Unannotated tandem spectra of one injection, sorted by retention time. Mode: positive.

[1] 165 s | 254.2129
top, >50%: m/z 187.014
high, 20-50%: m/z 105.003 114.041 172.974 195.242 236.158
mid, 5-20%: m/z 134.087 151.175 170.073 172.122 210.159 222.272 224.070 237.222

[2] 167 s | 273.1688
top, >50%: m/z 255.176
high, 20-50%: m/z 163.131 199.204 212.264 227.155 241.301 256.172
mid, 5-20%: m/z 124.997 153.170 187.153 217.171 229.794 231.176 245.164

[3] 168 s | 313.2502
top, >50%: m/z 252.219 268.244
mid, 5-20%: m/z 201.210 250.279 285.358 295.235

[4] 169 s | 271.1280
top, >50%: m/z 253.173
high, 20-50%: m/z 197.253
mid, 5-20%: m/z 89.077 124.908 154.071 159.151 164.933 187.087 195.188 209.228 210.159 211.110 226.146 235.224

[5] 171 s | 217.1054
top, >50%: m/z 128.018 155.169 173.050 199.122
mid, 5-20%: m/z 89.103 111.134 130.058 142.987 156.185 157.161 175.224 200.112
low, <5%: m/z 147.161

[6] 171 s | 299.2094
top, >50%: m/z 299.209
high, 20-50%: m/z 198.161
mid, 5-20%: m/z 155.119 238.183
low, <5%: m/z 100.023 116.070 157.878 190.005 246.862 254.213 268.193

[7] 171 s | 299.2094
top, >50%: m/z 198.247 281.236
high, 20-50%: m/z 238.185 254.241
mid, 5-20%: m/z 155.080 159.176 183.203 200.181 211.177 225.173 228.235 239.264 253.206 282.245

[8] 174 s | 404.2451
top, >50%: m/z 386.363
high, 20-50%: m/z 135.159 209.099 334.382 335.346 372.266 373.157 387.137
mid, 5-20%: m/z 245.274 314.229 330.217 331.174 351.411 389.361

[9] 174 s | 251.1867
top, >50%: m/z 117.025 175.225 233.208
high, 20-50%: m/z 59.080 135.160
mid, 5-20%: m/z 109.090 129.008 145.185 180.182 181.093 191.233 205.235 209.038 234.237

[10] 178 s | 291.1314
top, >50%: m/z 273.302
high, 20-50%: m/z 209.247 259.242
mid, 5-20%: m/z 85.109 107.103 121.083 147.189 152.189 157.035 185.203 192.137 212.993 218.086
low, <5%: m/z 229.207

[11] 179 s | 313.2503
top, >50%: m/z 252.243 268.221
mid, 5-20%: m/z 138.142 285.261 295.244

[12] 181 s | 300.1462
top, >50%: m/z 300.146
high, 20-50%: m/z 254.213
mid, 5-20%: m/z 255.216

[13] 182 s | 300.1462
top, >50%: m/z 254.185
high, 20-50%: m/z 283.212
mid, 5-20%: m/z 199.948 211.168 255.230 278.048 281.311 282.305

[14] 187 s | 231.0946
top, >50%: m/z 157.187 187.170 189.224 214.153
high, 20-50%: m/z 170.197
mid, 5-20%: m/z 161.061

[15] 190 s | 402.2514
top, >50%: m/z 384.168 385.313
high, 20-50%: m/z 315.217 341.378 344.090 370.208
mid, 5-20%: m/z 186.189 276.138 295.232 303.240 316.108 317.036 365.214 393.772

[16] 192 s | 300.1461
top, >50%: m/z 300.146
mid, 5-20%: m/z 254.213
low, <5%: m/z 156.046 184.859 255.217 293.063

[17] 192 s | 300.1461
top, >50%: m/z 254.291
high, 20-50%: m/z 255.281 283.282
mid, 5-20%: m/z 186.175 253.192 282.292
low, <5%: m/z 183.129

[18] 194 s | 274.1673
top, >50%: m/z 172.190
high, 20-50%: m/z 206.157 257.226
mid, 5-20%: m/z 116.039 138.157 167.181 170.125 200.250 212.257 213.254 228.168 239.271 242.181 246.116

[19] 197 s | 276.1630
top, >50%: m/z 218.181
mid, 5-20%: m/z 105.019 172.142 180.207 223.242 230.191 233.286
low, <5%: m/z 261.234

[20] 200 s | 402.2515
top, >50%: m/z 344.335 384.404 385.380
high, 20-50%: m/z 312.220 317.202 340.368 370.337 383.691 393.336
mid, 5-20%: m/z 88.082 288.185 343.078 346.218 348.222

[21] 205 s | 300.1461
top, >50%: m/z 300.146
mid, 5-20%: m/z 254.213
low, <5%: m/z 94.863 100.022 145.102 194.010 196.978 255.215 268.265 277.125

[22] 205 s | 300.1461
top, >50%: m/z 254.208 282.278 283.345
high, 20-50%: m/z 145.122 255.264 268.145 281.266
mid, 5-20%: m/z 133.018 161.165 176.199 211.166 238.254 240.250 272.091

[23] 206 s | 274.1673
top, >50%: m/z 213.208 256.288
high, 20-50%: m/z 239.127
mid, 5-20%: m/z 100.003 133.107 175.196 194.098 211.263
low, <5%: m/z 257.205

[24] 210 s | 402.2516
top, >50%: m/z 344.360 384.408
high, 20-50%: m/z 310.896 315.373 356.314 367.298
mid, 5-20%: m/z 119.954 265.253 285.194 317.156 330.259 342.021 358.215 385.270

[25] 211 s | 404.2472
top, >50%: m/z 317.065 386.361
high, 20-50%: m/z 286.295 304.301 343.302 345.343 346.290 358.311 387.279
mid, 5-20%: m/z 176.135 234.158 261.232 354.260 368.012

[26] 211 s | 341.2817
top, >50%: m/z 280.228 341.279
mid, 5-20%: m/z 99.092 138.128 296.223 313.285
low, <5%: m/z 278.214 323.270

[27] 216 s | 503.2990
top, >50%: m/z 486.442
high, 20-50%: m/z 485.208
mid, 5-20%: m/z 281.196 317.078 421.073 444.150 445.290 471.337 494.136
low, <5%: m/z 431.351 443.269 457.229

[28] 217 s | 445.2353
top, >50%: m/z 217.137 427.269 429.023
high, 20-50%: m/z 173.103 255.081 345.276 387.283 401.271 426.371 427.939
mid, 5-20%: m/z 155.113 317.188 363.015 409.382

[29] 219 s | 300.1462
top, >50%: m/z 254.218 282.206 283.234
high, 20-50%: m/z 102.057 185.232 237.260 239.236 240.264 265.301 268.179
mid, 5-20%: m/z 118.062 192.050 242.286 284.269

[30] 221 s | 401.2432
top, >50%: m/z 343.322
high, 20-50%: m/z 383.362
mid, 5-20%: m/z 334.125 365.428 382.726 384.249
low, <5%: m/z 300.280

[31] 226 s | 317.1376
top, >50%: m/z 317.138
high, 20-50%: m/z 256.229
low, <5%: m/z 178.054 189.118 239.002 271.206

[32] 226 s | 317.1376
top, >50%: m/z 256.306
high, 20-50%: m/z 188.126
mid, 5-20%: m/z 187.204 189.091 299.337

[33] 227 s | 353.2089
top, >50%: m/z 335.278
high, 20-50%: m/z 308.305 336.212
mid, 5-20%: m/z 125.093 126.962 129.146 221.230 231.185 235.178 290.304 295.198 315.296 317.282 320.762

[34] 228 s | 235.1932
top, >50%: m/z 128.954
high, 20-50%: m/z 101.009 149.166 222.092
mid, 5-20%: m/z 97.050 107.029

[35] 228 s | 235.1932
top, >50%: m/z 151.059
high, 20-50%: m/z 89.089 133.041
mid, 5-20%: m/z 173.189 217.226

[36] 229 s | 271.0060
top, >50%: m/z 225.985
high, 20-50%: m/z 170.211 253.292
mid, 5-20%: m/z 196.225 227.063 252.256
low, <5%: m/z 137.078 147.183 173.163

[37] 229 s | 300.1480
top, >50%: m/z 254.248 281.297 282.280 283.242
mid, 5-20%: m/z 128.975 131.011 149.113 198.243 211.178 225.135 227.072 238.285 268.226 291.227

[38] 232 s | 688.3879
top, >50%: m/z 670.414
high, 20-50%: m/z 671.607
mid, 5-20%: m/z 468.374 506.254 520.319 565.296 594.431 598.435 625.152 628.248 629.340 630.271 631.466 656.409

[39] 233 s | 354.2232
top, >50%: m/z 337.105
high, 20-50%: m/z 118.052
mid, 5-20%: m/z 199.036 200.116 221.183 255.191 273.129 279.127 297.119 309.307 310.320 323.294 326.257 338.006

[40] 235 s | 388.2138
top, >50%: m/z 267.150 312.194
mid, 5-20%: m/z 135.061 178.218 370.373 371.266

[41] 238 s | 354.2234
top, >50%: m/z 319.188
high, 20-50%: m/z 336.306
mid, 5-20%: m/z 103.005 272.153 273.252 291.267 295.226 300.766
low, <5%: m/z 118.118 175.155 256.280 309.270

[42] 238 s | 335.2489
top, >50%: m/z 238.218 274.195
high, 20-50%: m/z 335.248

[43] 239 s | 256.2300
top, >50%: m/z 256.229
mid, 5-20%: m/z 238.217
low, <5%: m/z 96.910 98.977 108.864 111.925 143.145 191.119 194.012

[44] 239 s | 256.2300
top, >50%: m/z 156.171 238.282
high, 20-50%: m/z 203.167 239.236
mid, 5-20%: m/z 59.072 180.209 184.238 196.186 212.079 220.112
low, <5%: m/z 199.097

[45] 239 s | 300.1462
top, >50%: m/z 300.146
low, <5%: m/z 106.949 117.836 123.141 132.124 151.997 214.070 238.219 239.223 254.808 268.266 273.096 286.948 287.793

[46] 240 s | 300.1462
top, >50%: m/z 238.224 282.231
high, 20-50%: m/z 239.273 283.202
mid, 5-20%: m/z 100.099 135.180 209.122 213.186 215.066 226.155 243.258 255.299 257.288
low, <5%: m/z 159.177

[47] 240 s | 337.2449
top, >50%: m/z 276.191 337.245
high, 20-50%: m/z 238.218
mid, 5-20%: m/z 299.270

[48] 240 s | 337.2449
top, >50%: m/z 276.211
mid, 5-20%: m/z 238.246 275.189 299.216
low, <5%: m/z 319.177

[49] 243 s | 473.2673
top, >50%: m/z 455.468
high, 20-50%: m/z 385.188 391.216 415.261 456.438
mid, 5-20%: m/z 267.267 331.077 347.248 370.451 396.189 413.041 414.017 438.385 441.176

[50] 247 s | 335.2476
top, >50%: m/z 238.218 274.195
high, 20-50%: m/z 335.248
mid, 5-20%: m/z 299.271

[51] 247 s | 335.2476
top, >50%: m/z 274.182
high, 20-50%: m/z 299.240
mid, 5-20%: m/z 238.209

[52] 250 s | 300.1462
top, >50%: m/z 238.220
high, 20-50%: m/z 239.236 282.340
mid, 5-20%: m/z 283.337
low, <5%: m/z 241.250 250.295

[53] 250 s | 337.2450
top, >50%: m/z 238.218 276.192
high, 20-50%: m/z 337.245
mid, 5-20%: m/z 299.272

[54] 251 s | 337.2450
top, >50%: m/z 276.228
high, 20-50%: m/z 299.256
mid, 5-20%: m/z 238.219 275.296 319.286

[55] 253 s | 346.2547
top, >50%: m/z 285.241 328.320
high, 20-50%: m/z 119.088 200.206 284.276
mid, 5-20%: m/z 256.187 287.281 311.183 327.380
low, <5%: m/z 264.281

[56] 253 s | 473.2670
top, >50%: m/z 415.359 455.298
high, 20-50%: m/z 391.289 437.388 441.424 456.476
mid, 5-20%: m/z 129.025 321.329 333.292 413.090 429.244 438.249 445.254 463.852

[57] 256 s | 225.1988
top, >50%: m/z 207.188
mid, 5-20%: m/z 123.143 137.167 169.085 179.036 197.153
low, <5%: m/z 209.145

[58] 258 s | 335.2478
top, >50%: m/z 238.218 274.195
high, 20-50%: m/z 335.248
mid, 5-20%: m/z 299.271

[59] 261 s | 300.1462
top, >50%: m/z 238.221
high, 20-50%: m/z 239.260 282.174 283.212
mid, 5-20%: m/z 111.132 254.256
low, <5%: m/z 121.086 240.267

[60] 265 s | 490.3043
top, >50%: m/z 472.345 473.355 481.208
high, 20-50%: m/z 389.329 409.088 432.470
mid, 5-20%: m/z 241.193 340.061 349.122 372.296 414.427 431.066 455.473 466.665

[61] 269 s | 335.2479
top, >50%: m/z 274.194
high, 20-50%: m/z 238.218
mid, 5-20%: m/z 335.249
low, <5%: m/z 299.271

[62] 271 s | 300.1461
top, >50%: m/z 300.146
low, <5%: m/z 90.875 114.962 117.997 171.142 216.081 223.885 238.218 239.222 239.247 254.197

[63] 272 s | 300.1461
top, >50%: m/z 238.216
high, 20-50%: m/z 239.226
mid, 5-20%: m/z 240.298 253.231 254.207 268.283 281.304 282.308
low, <5%: m/z 283.232

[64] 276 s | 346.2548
top, >50%: m/z 285.346 328.388
high, 20-50%: m/z 147.110 213.188 229.215 264.130 287.323 303.980
mid, 5-20%: m/z 179.157 234.269 241.282 253.258 310.336 329.235

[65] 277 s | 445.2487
top, >50%: m/z 429.089
high, 20-50%: m/z 387.340 427.235 428.351
mid, 5-20%: m/z 191.118 329.176 341.260 362.986 368.154 369.236 383.267 385.288 399.282 426.333

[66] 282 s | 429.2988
top, >50%: m/z 341.043 369.388 371.315 411.145
high, 20-50%: m/z 208.199 297.318 325.760 342.176 359.218 393.469 412.169
mid, 5-20%: m/z 346.931 361.038 395.425

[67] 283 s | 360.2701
top, >50%: m/z 342.402
high, 20-50%: m/z 200.060 214.205 343.318
mid, 5-20%: m/z 98.091 144.060 257.241 276.254 279.038 288.333 307.033 311.307 318.314 341.370

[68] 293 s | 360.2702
top, >50%: m/z 311.127
high, 20-50%: m/z 118.116 214.181 328.148 343.312
mid, 5-20%: m/z 118.997 224.260 228.104 258.318 297.263 319.311 332.331 340.341 342.374

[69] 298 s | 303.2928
top, >50%: m/z 242.240
high, 20-50%: m/z 241.238 303.291
mid, 5-20%: m/z 105.034 105.071 199.077 220.973 225.093 240.232

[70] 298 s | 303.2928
top, >50%: m/z 241.264
high, 20-50%: m/z 240.243 242.262

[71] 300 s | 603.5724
top, >50%: m/z 265.253 302.376 521.001 524.903
high, 20-50%: m/z 303.335 510.620 540.367 545.379 568.421 585.327
mid, 5-20%: m/z 241.174 365.140 546.190 565.311

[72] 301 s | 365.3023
top, >50%: m/z 347.276
mid, 5-20%: m/z 153.081 154.940 175.127 179.135 231.206 251.312 271.160 287.214 293.303 305.232 333.262 349.285 354.348

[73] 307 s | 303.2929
top, >50%: m/z 242.240
high, 20-50%: m/z 241.237
mid, 5-20%: m/z 105.034 240.234 303.292

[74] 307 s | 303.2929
top, >50%: m/z 241.261
high, 20-50%: m/z 240.262 242.260

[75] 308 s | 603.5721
top, >50%: m/z 302.310 521.180 585.443 586.363
high, 20-50%: m/z 265.276 301.347 303.282 376.702 425.875 470.544 493.397 543.367 544.298 546.111

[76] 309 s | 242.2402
top, >50%: m/z 224.124 225.216
high, 20-50%: m/z 58.018 142.019
mid, 5-20%: m/z 213.170

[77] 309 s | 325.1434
top, >50%: m/z 263.298
high, 20-50%: m/z 143.031
mid, 5-20%: m/z 250.786 262.328 283.238 289.212 306.338
low, <5%: m/z 139.123

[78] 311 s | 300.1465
top, >50%: m/z 300.146
low, <5%: m/z 90.056 139.020 200.234

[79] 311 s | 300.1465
top, >50%: m/z 282.278
mid, 5-20%: m/z 71.937 90.109 199.217 240.220 256.284
low, <5%: m/z 218.172

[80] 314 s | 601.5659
top, >50%: m/z 583.473 584.442
high, 20-50%: m/z 519.054 532.020 541.327 543.066 569.549
mid, 5-20%: m/z 247.267 265.243 394.869 401.107 556.613 557.336 563.219

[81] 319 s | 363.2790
top, >50%: m/z 266.249 302.226
mid, 5-20%: m/z 363.278

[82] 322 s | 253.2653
top, >50%: m/z 151.181 169.169 179.231 195.210
high, 20-50%: m/z 111.881 131.162 155.127 175.006 207.217 233.787
mid, 5-20%: m/z 180.171

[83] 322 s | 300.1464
top, >50%: m/z 300.146
low, <5%: m/z 166.800 205.045 247.175 263.204 265.237

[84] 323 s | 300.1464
top, >50%: m/z 282.349 283.301
high, 20-50%: m/z 212.191 269.318 279.344 281.251
mid, 5-20%: m/z 116.133 122.902 170.220 193.201 200.197 211.188 247.181 283.988

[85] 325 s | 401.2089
top, >50%: m/z 383.436
high, 20-50%: m/z 301.234 343.312 353.429
mid, 5-20%: m/z 119.120 169.220 215.156 317.307 355.367 359.306 369.450 372.131 382.663 388.141

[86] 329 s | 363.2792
top, >50%: m/z 266.249 302.226
mid, 5-20%: m/z 327.302 363.277

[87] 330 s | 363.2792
top, >50%: m/z 302.239
high, 20-50%: m/z 266.282 327.328
mid, 5-20%: m/z 195.186

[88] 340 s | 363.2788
top, >50%: m/z 266.249 302.226
mid, 5-20%: m/z 327.303 363.278

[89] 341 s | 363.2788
top, >50%: m/z 302.259 327.330
low, <5%: m/z 247.118

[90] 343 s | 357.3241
top, >50%: m/z 265.206 299.285 339.336
high, 20-50%: m/z 240.272 247.216 283.284
mid, 5-20%: m/z 178.062 201.178 215.190 255.167 321.335 326.372 340.337
low, <5%: m/z 313.109

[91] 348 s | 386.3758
top, >50%: m/z 88.113
high, 20-50%: m/z 299.303
mid, 5-20%: m/z 325.376 368.370
low, <5%: m/z 369.397

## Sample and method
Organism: Homo sapiens
MS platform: LTQ Orbitrap Velos
Strain: HEK293T
Treatment: viral protein NSP7 plasmid
Time: 48 h
Material: cells
Data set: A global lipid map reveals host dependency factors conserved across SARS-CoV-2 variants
